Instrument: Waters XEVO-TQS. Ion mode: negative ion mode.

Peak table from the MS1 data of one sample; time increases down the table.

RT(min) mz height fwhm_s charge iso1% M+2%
14.16 326.498 3.0e6 16 - - -
14.16 253.133 2.3e6 21 - - -
14.16 312.798 2.1e6 34 - - -
14.16 146.539 1.8e6 21 - - -
14.20 200.637 3.1e6 63 - - -
14.20 299.226 2.9e6 34 - - -
14.20 280.981 2.7e6 26 - - -
14.25 169.971 2.8e6 21 - - -
14.25 252.877 2.3e6 32 - - -
14.25 227.206 1.9e6 16 - - -
14.29 339.685 2.8e6 34 - - -
14.29 337.060 2.5e6 21 - - -
14.29 175.029 2.4e6 37 - - -
14.29 221.380 2.3e6 24 - - -
14.29 267.025 1.9e6 24 - - -
14.34 218.115 2.5e6 45 - - -
14.34 127.652 1.8e6 42 - - -
14.38 336.804 2.5e6 24 - - -
14.38 175.093 2.1e6 24 - - -
14.42 160.816 2.8e6 42 - - -
14.42 174.965 2.6e6 84 - - -
14.42 134.951 2.4e6 24 - - -
14.47 134.887 1.9e6 18 - - -
14.51 298.586 2.5e6 16 - - -
14.51 174.709 2.3e6 21 - - -
14.51 340.389 2.3e6 18 - - -
14.51 217.859 2.2e6 26 - - -
14.51 169.779 1.9e6 34 - - -
14.51 62.283 1.9e6 37 - - -
14.56 340.197 3.2e6 47 - - -
14.56 179.511 3.1e6 148 - - -
14.56 336.996 2.6e6 18 - - -
14.56 179.767 1.5e6 13 - - -
14.60 227.334 3.1e6 40 - - -
14.64 61.451 3.2e6 18 - - -
14.69 215.170 2.3e6 37 - - -
14.69 479.491 2.1e6 21 - - -
14.69 365.419 1.5e6 26 - - -
